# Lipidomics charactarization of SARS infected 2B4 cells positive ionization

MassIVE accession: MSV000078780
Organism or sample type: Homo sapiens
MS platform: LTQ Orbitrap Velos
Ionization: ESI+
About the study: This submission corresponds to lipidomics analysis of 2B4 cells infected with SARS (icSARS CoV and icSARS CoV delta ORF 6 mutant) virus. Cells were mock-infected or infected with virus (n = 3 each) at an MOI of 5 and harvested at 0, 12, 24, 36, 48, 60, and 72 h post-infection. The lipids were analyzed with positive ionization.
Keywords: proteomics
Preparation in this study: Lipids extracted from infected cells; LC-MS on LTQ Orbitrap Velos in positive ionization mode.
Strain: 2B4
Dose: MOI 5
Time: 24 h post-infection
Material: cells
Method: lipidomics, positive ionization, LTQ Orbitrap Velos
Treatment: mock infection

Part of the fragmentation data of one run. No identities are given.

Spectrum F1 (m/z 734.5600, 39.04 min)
over 40% at m/z 184.0237.
10 to 40% at m/z 185.0039	186.0083.
up to 10% at m/z 350.1965.

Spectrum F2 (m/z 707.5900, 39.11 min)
over 40% at m/z 184.0283.
10 to 40% at m/z 185.0190	186.0238.
up to 10% at m/z 689.6135.

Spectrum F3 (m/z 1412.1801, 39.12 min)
over 40% at m/z 705.6361	706.6206	707.6042	889.6713	890.6953.
10 to 40% at m/z 888.7076.

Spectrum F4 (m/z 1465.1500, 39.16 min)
over 40% at m/z 706.6230	758.6392	759.6194	760.6044	942.6957	943.6962.
10 to 40% at m/z 705.6316	707.6284	732.5861	733.6221	773.6559	941.7046.
up to 10% at m/z 772.7268	774.7041	1406.1870.

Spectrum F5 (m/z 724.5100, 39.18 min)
over 40% at m/z 364.2258	365.2194	366.2261.
10 to 40% at m/z 359.2204	360.2223	361.2226	706.4941.
up to 10% at m/z 583.4844	668.3725.

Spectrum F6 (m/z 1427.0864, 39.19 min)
over 40% at m/z 706.6689	707.6646	720.5633	721.6676	722.6328	904.6398	905.6434.
10 to 40% at m/z 705.6992	735.0542	735.7367	903.7223.
up to 10% at m/z 736.6332	824.7531	825.7107	1368.1396.

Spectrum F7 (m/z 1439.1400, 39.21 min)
over 40% at m/z 706.6120	707.6122	732.5721	733.5762	734.5676	916.6488	917.6454.
10 to 40% at m/z 705.5957	915.6316.
up to 10% at m/z 746.6573	747.6775	1380.0719.

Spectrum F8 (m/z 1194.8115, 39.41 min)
over 40% at m/z 729.3123	731.4963	785.3036	841.3427	897.4343.
10 to 40% at m/z 563.2901	619.3422	675.4288	787.5147	953.5201.
up to 10% at m/z 842.2193	843.6160	899.6866.

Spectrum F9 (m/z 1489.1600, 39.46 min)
over 40% at m/z 705.6078	784.6282	967.6700.
10 to 40% at m/z 783.6370	966.6813.
up to 10% at m/z 706.5962	707.6693	782.5612	798.7054.

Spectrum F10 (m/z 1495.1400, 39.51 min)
over 40% at m/z 705.6284	790.6041	973.6494.
up to 10% at m/z 804.6217	974.5098.

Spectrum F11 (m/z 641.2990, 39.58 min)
over 40% at m/z 267.2347	624.2342.
10 to 40% at m/z 339.9931.
up to 10% at m/z 585.4229.

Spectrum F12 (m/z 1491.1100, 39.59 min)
over 40% at m/z 732.5905	733.5895	758.5989	759.5938	785.6451.
10 to 40% at m/z 705.6372	706.6522	707.6034	746.6064	747.6436	772.6267	773.6034	784.6533	786.6322	967.7042	968.6731	969.7567	1432.1819.

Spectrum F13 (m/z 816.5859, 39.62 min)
over 40% at m/z 184.0095.
10 to 40% at m/z 550.3748	631.6246	675.5807.

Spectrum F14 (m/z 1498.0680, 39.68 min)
over 40% at m/z 706.6831	707.7589	732.5920	740.6805	758.6157	766.6373	791.5909	792.6407	975.7838.
10 to 40% at m/z 690.5485	708.7220	714.7225	784.6901	790.7075	793.7134	808.7139	974.8003	976.8098.

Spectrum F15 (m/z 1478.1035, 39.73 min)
over 40% at m/z 720.5822	758.5869.
10 to 40% at m/z 732.6666	734.5634	746.5798	772.5986.
up to 10% at m/z 903.6456	941.7408	1419.1582.

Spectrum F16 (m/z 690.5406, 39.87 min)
over 40% at m/z 183.9846	549.4726.
10 to 40% at m/z 634.4117.
up to 10% at m/z 450.2806.

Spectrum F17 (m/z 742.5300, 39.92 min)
over 40% at m/z 601.5437.
10 to 40% at m/z 184.0421	600.5876	683.5280.
up to 10% at m/z 599.5688	602.2139.

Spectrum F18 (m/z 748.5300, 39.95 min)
over 40% at m/z 390.2957.
10 to 40% at m/z 184.0502	359.2593	388.2877	730.5825.
up to 10% at m/z 185.0510	361.2703	607.5483.

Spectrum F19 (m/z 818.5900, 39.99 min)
over 40% at m/z 184.0093.
10 to 40% at m/z 184.9869	551.3598.
up to 10% at m/z 550.3593	552.3636	633.6036	759.5393.

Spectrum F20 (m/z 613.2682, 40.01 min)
over 40% at m/z 239.1553	557.3779	596.2585.
10 to 40% at m/z 339.9786	595.6268.
up to 10% at m/z 327.2643	501.3437	539.4244	556.4314	594.7204.

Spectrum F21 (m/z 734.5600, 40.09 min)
over 40% at m/z 184.0189.
10 to 40% at m/z 184.9982	186.0142.

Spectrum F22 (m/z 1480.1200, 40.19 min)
over 40% at m/z 690.6220	720.6331	721.6320	732.6377	733.6003	734.5925	746.6440	747.6282	748.6339	758.6294	759.6462	760.6174	790.6100.
10 to 40% at m/z 722.6115	761.6496	773.7315	1421.2186.
up to 10% at m/z 736.7018.

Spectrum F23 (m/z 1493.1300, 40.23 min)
over 40% at m/z 746.6347	747.6374.
10 to 40% at m/z 760.6389	761.6423.
up to 10% at m/z 733.6672	734.7350	759.6285	773.6351	930.6669	1434.1602.

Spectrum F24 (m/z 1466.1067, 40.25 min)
over 40% at m/z 720.5992	746.6138.
10 to 40% at m/z 734.6165	760.6425.
up to 10% at m/z 707.5912	732.6470	733.7109	759.7294	903.7043	929.7015	1407.2095.

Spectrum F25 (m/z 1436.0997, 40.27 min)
over 40% at m/z 690.5831	746.6042.
10 to 40% at m/z 704.6064	760.6455.
up to 10% at m/z 716.6534	720.5664	929.6648	1377.1769.

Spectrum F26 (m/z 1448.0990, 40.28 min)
over 40% at m/z 690.5885	758.6073.
10 to 40% at m/z 716.5776	732.6077	772.7105.
up to 10% at m/z 704.6821	941.6786	1389.1179.

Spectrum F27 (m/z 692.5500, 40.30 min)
over 40% at m/z 184.0289	636.4802.
10 to 40% at m/z 185.0023	233.1491.
up to 10% at m/z 186.0137	234.1627	580.3881	635.4963.

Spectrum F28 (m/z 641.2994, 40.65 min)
over 40% at m/z 267.2215	624.1940.
10 to 40% at m/z 339.9813	585.4382.

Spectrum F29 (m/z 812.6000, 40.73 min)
over 40% at m/z 184.0222.
10 to 40% at m/z 184.9971	627.5610	753.5303.
up to 10% at m/z 186.0163.

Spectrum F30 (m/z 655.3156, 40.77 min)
over 40% at m/z 281.2369	638.2133.
10 to 40% at m/z 339.9734.
up to 10% at m/z 263.2182	599.4177.

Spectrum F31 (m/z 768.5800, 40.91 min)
over 40% at m/z 184.0296.
10 to 40% at m/z 185.0121	627.5703	709.5195.
up to 10% at m/z 186.0011	527.3513	528.3464	585.5324.

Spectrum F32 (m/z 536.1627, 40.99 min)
over 40% at m/z 149.0445	281.0503	299.0609.
10 to 40% at m/z 167.0550	344.9754	359.0273	415.0352.
up to 10% at m/z 221.0838	223.0629	239.0943	341.0165.

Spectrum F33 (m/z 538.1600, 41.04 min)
over 40% at m/z 149.0442	281.0499	283.0472	299.0604	300.0609	301.0576	417.0328.
10 to 40% at m/z 151.0408	167.0547	221.0831	223.0645	282.0503	344.9745	345.9757	346.9723	361.0244	416.0351.
up to 10% at m/z 343.0146.

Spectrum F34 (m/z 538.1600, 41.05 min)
over 40% at m/z 521.1628.
10 to 40% at m/z 283.0486	505.1417	520.2975.
up to 10% at m/z 281.0302	282.0259	504.1838.

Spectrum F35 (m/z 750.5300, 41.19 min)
over 40% at m/z 364.2796	365.2719	366.2652	386.2817.
10 to 40% at m/z 385.2877	387.2785	732.5723.
up to 10% at m/z 609.5665.

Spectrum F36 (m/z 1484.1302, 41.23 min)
over 40% at m/z 692.6143	718.6305	766.6270	792.6293.
10 to 40% at m/z 716.5875	717.6100	732.6326	767.6255	768.6068	780.6733	1425.1797.
up to 10% at m/z 706.6233	731.6764	781.6464	806.6982	949.7620	975.7601.

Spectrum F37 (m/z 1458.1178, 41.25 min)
over 40% at m/z 692.5820	766.6138.
10 to 40% at m/z 780.6421.
up to 10% at m/z 706.7007	767.6926	949.7423	1399.1356.

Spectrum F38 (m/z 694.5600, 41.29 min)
over 40% at m/z 184.0728.
10 to 40% at m/z 185.0765	186.0772.

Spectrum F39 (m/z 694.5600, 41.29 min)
over 40% at m/z 184.0282.
10 to 40% at m/z 185.0120	186.0135	638.4413.

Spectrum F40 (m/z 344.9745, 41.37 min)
over 40% at m/z 233.0671	313.2968	327.2781.
10 to 40% at m/z 289.2499	298.3288	326.2148.
up to 10% at m/z 179.1768	229.2459	275.3078	301.0930	303.3478	328.2484	329.0497.

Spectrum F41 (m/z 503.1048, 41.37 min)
over 40% at m/z 149.0444	281.0502	299.0607	344.9752.
10 to 40% at m/z 167.0549	221.0836	239.0942	341.0165	359.0274	415.0348.
up to 10% at m/z 91.0572	326.9642.

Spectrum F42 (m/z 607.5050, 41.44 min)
over 40% at m/z 279.2177	551.3590.
10 to 40% at m/z 495.2711.
up to 10% at m/z 589.5245.

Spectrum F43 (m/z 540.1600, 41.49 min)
over 40% at m/z 149.0442	283.0470	301.0575	303.0551	419.0320.
10 to 40% at m/z 150.0428	151.0410	167.0544	281.0510	282.0512	284.0480	285.0436	299.0600	300.0605	302.0579	346.9727	348.9692	418.0328.

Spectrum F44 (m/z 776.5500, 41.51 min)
over 40% at m/z 390.3037	391.2943	392.2911.
10 to 40% at m/z 385.2994	386.2989	387.2902	758.6126.
up to 10% at m/z 591.6162	635.5999.

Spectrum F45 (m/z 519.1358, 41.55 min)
over 40% at m/z 264.2676.
10 to 40% at m/z 149.0445	265.2710	281.0500	299.0605	344.9753.
up to 10% at m/z 167.0548	262.2525.

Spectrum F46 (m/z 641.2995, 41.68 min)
over 40% at m/z 267.2180	585.4534	624.2949.
10 to 40% at m/z 339.9970	623.5160.
up to 10% at m/z 303.1833	529.3484	584.3489.

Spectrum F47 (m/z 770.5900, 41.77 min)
over 40% at m/z 184.0103	727.4836.
10 to 40% at m/z 185.0001	629.5222.
up to 10% at m/z 186.0274	386.2369	505.2381	647.5410.

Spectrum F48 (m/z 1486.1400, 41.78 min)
over 40% at m/z 718.6180	768.6304.
10 to 40% at m/z 692.6087	693.5995	719.6305	720.6084	732.6571	742.6465	744.6256	766.6193	767.6241	769.6201	782.6584	794.6302	1427.1104.
up to 10% at m/z 770.7267	793.6864	951.7974.

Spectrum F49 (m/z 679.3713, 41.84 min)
over 40% at m/z 323.3018	662.3301.
10 to 40% at m/z 305.3313	321.9972	623.4241.
up to 10% at m/z 567.3459.

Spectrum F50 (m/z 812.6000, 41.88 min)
over 40% at m/z 184.0117.
10 to 40% at m/z 185.0233	627.5691.
up to 10% at m/z 186.0020	753.5297.

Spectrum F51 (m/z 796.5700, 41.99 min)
over 40% at m/z 184.0490.
10 to 40% at m/z 185.0120	753.5390.
up to 10% at m/z 186.0103	655.5946.

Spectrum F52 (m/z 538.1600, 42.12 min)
over 40% at m/z 149.0443	281.0507	283.0473	299.0609	300.0616	301.0580	346.9728	417.0335.
10 to 40% at m/z 151.0411	167.0548	282.0511	344.9740	345.9754	361.0245	481.2758	520.5066.
up to 10% at m/z 223.0639	343.0136.

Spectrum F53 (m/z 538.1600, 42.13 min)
over 40% at m/z 521.0865.
10 to 40% at m/z 283.0168	505.1153.
up to 10% at m/z 281.0370	282.0632	519.9575	521.7199.

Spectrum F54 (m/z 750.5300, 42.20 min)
over 40% at m/z 609.5416.
10 to 40% at m/z 364.2708	365.2703	366.2571	386.2893	387.2807	390.2792	732.5806.
up to 10% at m/z 385.2799	610.1791.

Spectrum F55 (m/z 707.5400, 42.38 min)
over 40% at m/z 184.0726.
10 to 40% at m/z 185.0764	267.2874.
up to 10% at m/z 184.0938	249.3008	266.2827.

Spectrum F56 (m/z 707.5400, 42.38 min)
over 40% at m/z 184.0217.
10 to 40% at m/z 184.9940	651.4467.
up to 10% at m/z 266.2381	267.2305.

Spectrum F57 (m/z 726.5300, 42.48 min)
over 40% at m/z 364.2712	365.2717	366.2700.
10 to 40% at m/z 361.2878	362.2910	363.2859	708.5743.
up to 10% at m/z 585.5638.

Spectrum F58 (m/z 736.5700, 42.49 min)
over 40% at m/z 184.0726.
10 to 40% at m/z 185.0762	186.0770.

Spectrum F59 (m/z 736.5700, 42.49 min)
over 40% at m/z 184.0229.
10 to 40% at m/z 185.0169	186.0153	378.2593.
up to 10% at m/z 359.2427	718.6447.

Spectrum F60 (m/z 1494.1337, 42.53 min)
over 40% at m/z 734.6067	760.6313.
10 to 40% at m/z 748.6262	774.6495.
up to 10% at m/z 917.7505	943.7529	1435.1404.
